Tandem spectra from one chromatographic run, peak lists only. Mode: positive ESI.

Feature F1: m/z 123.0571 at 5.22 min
strong (>30%): 123.057 80.051
medium (5-30%): 96.046 83.063 78.035 106.029
weak (<5%): 107.062

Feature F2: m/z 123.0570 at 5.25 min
strong (>30%): 123.057 80.051
medium (5-30%): 96.045
weak (<5%): 78.035 106.031

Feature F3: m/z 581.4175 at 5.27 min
strong (>30%): 215.106
medium (5-30%): 261.150 282.280 86.101 216.108 299.304 283.288 95.084 315.164 332.238 343.192 372.225 164.112 166.110 124.999 147.083 178.077 191.148

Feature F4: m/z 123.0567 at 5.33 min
strong (>30%): 123.057 80.051
medium (5-30%): 96.045 78.035
weak (<5%): 83.061 106.030 81.053 79.042

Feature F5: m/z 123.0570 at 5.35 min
strong (>30%): 80.051 123.057
medium (5-30%): 96.046 83.062 78.035
weak (<5%): 106.031

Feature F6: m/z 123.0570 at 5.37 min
strong (>30%): 123.057 80.051
medium (5-30%): 96.047 78.036
weak (<5%): 106.029 83.061

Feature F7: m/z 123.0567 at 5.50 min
strong (>30%): 123.057 80.051
medium (5-30%): 96.046 83.062 78.035
weak (<5%): 81.056

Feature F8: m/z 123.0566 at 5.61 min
strong (>30%): 123.056 80.051
medium (5-30%): 96.046 78.036
weak (<5%): 83.062 106.029 81.053

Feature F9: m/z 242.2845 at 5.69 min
strong (>30%): 129.048 242.283
medium (5-30%): 130.051 114.014 145.042 131.026 113.021 143.051 78.036 79.015 178.100 139.118 154.996 121.077 117.049 120.075 127.031 131.043

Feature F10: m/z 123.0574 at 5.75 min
strong (>30%): 123.058 80.052
medium (5-30%): 78.036 96.047
weak (<5%): 83.064 106.030 79.057 95.062 107.059

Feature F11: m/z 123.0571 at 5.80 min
strong (>30%): 123.057 80.051
medium (5-30%): 96.046 83.061 78.036
weak (<5%): 84.055

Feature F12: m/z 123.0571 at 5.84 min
strong (>30%): 123.057 80.051
medium (5-30%): 96.047 83.063
weak (<5%): 78.036 84.048 82.063 79.040

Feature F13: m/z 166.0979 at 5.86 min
strong (>30%): 124.089
medium (5-30%): 120.082 109.052 123.089 80.051 139.099 123.073 132.095 125.083 122.060 83.062 95.073 121.068 126.067 148.086 149.069

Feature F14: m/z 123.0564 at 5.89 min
strong (>30%): 123.056 80.051
medium (5-30%): 96.045 83.061 78.036
weak (<5%): 81.053 84.065 82.068

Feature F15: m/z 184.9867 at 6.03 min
strong (>30%): 116.973 117.978
medium (5-30%): 118.971 77.941 93.958 125.976 126.077 134.963 120.970
weak (<5%): 119.072

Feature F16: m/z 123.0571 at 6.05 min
strong (>30%): 123.057 80.051
medium (5-30%): 83.062 96.046 78.036
weak (<5%): 106.030 107.061 81.055

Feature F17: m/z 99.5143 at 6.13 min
strong (>30%): 97.007 88.007 88.501

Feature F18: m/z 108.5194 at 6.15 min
strong (>30%): 106.017 97.011
medium (5-30%): 88.008 94.946 93.008 88.063 74.938

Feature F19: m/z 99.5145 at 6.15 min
strong (>30%): 97.011 88.009 74.939
medium (5-30%): 76.995 93.947

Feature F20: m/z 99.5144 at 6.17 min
strong (>30%): 97.011
medium (5-30%): 75.938 92.947

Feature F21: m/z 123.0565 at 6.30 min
strong (>30%): 80.051 123.056
medium (5-30%): 96.045 78.036
weak (<5%): 105.043

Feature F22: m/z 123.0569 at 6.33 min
strong (>30%): 123.057 80.051
medium (5-30%): 96.047 78.035 106.029

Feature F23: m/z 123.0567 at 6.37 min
strong (>30%): 123.057 80.051
medium (5-30%): 96.046
weak (<5%): 78.035 79.041 80.009 83.062

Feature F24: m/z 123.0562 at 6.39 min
strong (>30%): 123.056 80.051
medium (5-30%): 96.046
weak (<5%): 78.035

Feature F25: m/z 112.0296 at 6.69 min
strong (>30%): 90.949 93.021 107.015 97.011 106.015
medium (5-30%): 86.021 102.025 108.959 98.977 92.021 75.009 98.005 77.000 100.949 88.027 80.014 106.964 102.957

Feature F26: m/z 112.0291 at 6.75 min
strong (>30%): 106.017 90.949 97.013 98.007
medium (5-30%): 108.958 96.022 84.018 87.006 98.043 106.966 107.013 99.007 89.954 99.023 79.053 88.953

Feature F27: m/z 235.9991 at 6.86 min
strong (>30%): 90.949 151.979 133.967 169.935
medium (5-30%): 84.961 108.960 165.988 82.982 148.983 149.968 132.960 204.947 181.999 183.021 111.046 163.976 180.976 107.956

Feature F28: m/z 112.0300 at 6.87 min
strong (>30%): 90.949 106.016 97.011 88.954 108.959 98.007 100.946 107.013
medium (5-30%): 104.019 93.023 84.018 82.988 79.055 97.088 86.979 101.117 102.953 101.074

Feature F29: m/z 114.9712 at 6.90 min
strong (>30%): 90.950
medium (5-30%): 108.961 92.951 79.057
weak (<5%): 91.952 99.951 112.970 87.005 87.043 110.979

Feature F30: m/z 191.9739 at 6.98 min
strong (>30%): 90.949 104.965 164.985
medium (5-30%): 74.954 108.962 118.946 115.955 123.966 84.965 134.978 105.965 151.972 120.980 124.992 145.930 132.957 173.079 91.970

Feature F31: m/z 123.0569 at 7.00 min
strong (>30%): 123.057 80.051
medium (5-30%): 96.046 78.036

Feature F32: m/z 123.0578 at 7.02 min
strong (>30%): 123.058 80.052
medium (5-30%): 96.047 78.036
weak (<5%): 81.055 117.961

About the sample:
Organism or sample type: Mus musculus
Acquired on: maXis
Run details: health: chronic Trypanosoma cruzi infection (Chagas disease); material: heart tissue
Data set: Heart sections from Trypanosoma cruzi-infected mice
